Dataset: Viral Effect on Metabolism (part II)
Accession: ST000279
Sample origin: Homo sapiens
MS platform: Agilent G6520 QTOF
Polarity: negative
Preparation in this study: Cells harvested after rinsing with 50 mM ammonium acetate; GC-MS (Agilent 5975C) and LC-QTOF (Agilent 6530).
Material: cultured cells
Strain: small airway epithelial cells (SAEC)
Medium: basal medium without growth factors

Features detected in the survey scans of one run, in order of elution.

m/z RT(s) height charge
152.047 939 2.5e3 -
217.106 940 1.5e3 -
542.068 942 1.8e3 1
225.071 942 1.6e3 -
347.005 942 1.4e3 -
144.993 943 2.3e3 -
318.149 943 1.8e3 -
392.244 943 1.3e3 -
369.100 943 1.3e3 -
446.275 944 1.7e3 -
287.232 944 1.4e3 -
291.102 945 2.1e3 -
625.401 946 1.7e3 -
254.022 946 1.5e3 -
365.111 946 1.5e3 -
538.323 946 1.2e3 -
696.142 947 1.4e3 -
511.299 947 1.3e3 -
307.004 947 1.2e3 -
267.043 948 1.4e3 -
225.079 948 1.2e3 -
488.290 949 1.3e3 -
325.021 950 2.3e3 -
263.040 950 1.8e3 -
489.293 951 2.2e3 -
199.001 952 1.8e3 -
531.093 952 1.4e3 -
511.308 952 1.3e3 -
343.020 952 1.2e3 -
274.054 953 1.5e3 -
525.071 953 1.4e3 -
464.299 953 1.3e3 -
822.104 954 2.2e3 1
255.088 954 1.2e3 -
363.012 955 2.3e3 -
329.030 955 1.4e3 -
387.001 955 1.3e3 -
171.099 955 1.1e3 -
356.990 956 2.3e3 -
134.918 956 2.1e3 -
297.058 957 2.2e3 -
392.075 957 1.7e3 -
198.998 957 1.7e3 -
255.030 957 1.5e3 -
385.094 957 1.4e3 -
321.204 957 1.3e3 -
127.077 957 1.2e3 -
327.016 957 1.2e3 -
232.178 958 1.8e3 -
697.353 958 1.2e3 -
330.991 959 1.6e3 -
280.988 959 1.5e3 -
171.138 960 2.2e3 -
345.085 960 1.1e3 -
270.939 961 1.6e3 -
515.287 961 1.4e3 -
420.261 961 1.4e3 -
199.170 962 1.3e3 -
261.126 962 1.3e3 -
286.101 962 1.3e3 -
280.986 962 1.3e3 -
445.287 963 1.8e3 -
464.290 963 1.3e3 -
584.338 963 1.1e3 -
444.249 964 1.2e3 -
254.020 965 1.6e3 -
406.251 965 1.4e3 -
389.263 965 1.3e3 -
464.298 965 1.3e3 -
637.358 965 1.3e3 -
471.266 965 1.2e3 -
460.307 966 2.1e3 -
430.249 966 1.4e3 -
278.156 968 1.5e3 -
436.284 969 1.7e3 -
281.249 970 1.4e3 -
490.305 971 1.6e3 -
492.328 971 1.4e3 -
565.329 972 1.5e3 -
230.991 972 1.5e3 -
389.268 975 1.2e3 -
445.289 976 1.7e3 -
225.079 976 1.3e3 -
337.236 976 1.1e3 -
477.325 977 1.7e3 -
180.993 978 1.4e3 -
446.281 979 1.3e3 -
359.203 980 1.4e3 -
143.012 981 2.1e3 -
336.898 981 1.2e3 3
420.257 981 1.1e3 -
259.225 982 1.6e3 -
389.263 982 1.2e3 -
369.002 983 1.7e3 -
122.133 983 1.5e3 -
375.180 987 1.2e3 -
240.872 988 1.7e3 -
511.308 990 1.4e3 -
286.103 990 1.3e3 -
162.893 990 1.2e3 -
445.292 991 2.0e3 -
431.276 991 1.3e3 -
420.263 992 1.7e3 -
278.154 993 1.5e3 -
431.279 995 1.5e3 -
538.328 996 1.6e3 -
517.284 996 1.3e3 -
186.990 998 1.9e3 -
404.233 998 1.8e3 -
297.206 998 1.3e3 -
287.224 999 1.7e3 -
563.356 999 1.5e3 -
511.300 999 1.5e3 -
485.271 999 1.2e3 -
415.278 1000 1.9e3 -
299.219 1001 1.5e3 -
389.266 1001 1.2e3 -
286.101 1002 1.2e3 -
624.406 1003 2.5e3 -
205.052 1003 1.6e3 -
436.287 1003 1.5e3 -
505.269 1003 1.2e3 -
263.040 1004 1.5e3 -
262.074 1004 1.3e3 -
271.083 1005 1.9e3 -
1041.041 1006 2.1e3 -
1177.239 1006 1.9e3 -
957.972 1006 1.8e3 -
565.324 1006 1.6e3 -
253.218 1006 1.6e3 -
303.218 1006 1.4e3 -
281.248 1006 1.4e3 -
997.016 1006 1.3e3 -
325.184 1006 1.2e3 -
940.002 1006 1.1e3 -
337.233 1007 1.3e3 -
321.200 1010 1.6e3 -
537.339 1010 1.3e3 -
502.346 1010 1.3e3 -
352.856 1010 1.2e3 -
176.932 1010 1.2e3 -
137.026 1011 1.3e3 -
514.296 1012 1.2e3 -
287.228 1013 1.6e3 -
478.319 1013 1.4e3 -
225.079 1013 1.3e3 -
491.287 1013 1.2e3 -
297.205 1014 1.8e3 -
462.286 1016 1.5e3 -
263.041 1016 1.3e3 -
263.104 1017 1.2e3 -
474.278 1018 1.5e3 -
485.260 1018 1.3e3 -
485.268 1020 1.2e3 -
317.233 1022 1.3e3 -
492.325 1022 1.3e3 -
235.181 1022 1.3e3 -
488.289 1022 1.2e3 -
565.324 1023 1.8e3 -
315.213 1023 1.2e3 -
446.275 1024 1.6e3 -
384.032 1025 1.7e3 -
457.288 1026 1.3e3 -
621.358 1026 1.2e3 -
490.303 1027 1.7e3 -
392.244 1027 1.6e3 -
130.996 1027 1.4e3 -
389.267 1027 1.3e3 -
436.282 1028 1.7e3 -
330.991 1028 1.6e3 -
445.290 1029 2.3e3 -
464.294 1029 1.3e3 -
699.427 1030 1.3e3 -
254.023 1031 1.6e3 -
180.997 1031 1.4e3 -
116.930 1032 2.3e3 -
293.178 1033 2.5e3 -
375.185 1033 1.4e3 -
345.010 1033 1.3e3 -
130.993 1033 1.2e3 -
477.330 1034 2.3e3 -
210.916 1034 1.9e3 -
351.095 1035 1.8e3 -
420.263 1035 1.3e3 -
287.227 1036 1.8e3 -
601.352 1036 1.3e3 -
178.984 1036 1.3e3 -
429.263 1036 1.2e3 -
423.321 1037 1.7e3 -
230.991 1037 1.4e3 -
451.309 1037 1.3e3 -
210.972 1037 1.2e3 -
583.349 1038 2.4e3 -
225.076 1038 1.4e3 -
566.315 1039 1.2e3 -
280.984 1039 1.2e3 -
491.279 1039 1.2e3 -
650.421 1039 1.1e3 -
375.180 1041 1.8e3 -
563.355 1041 1.6e3 -
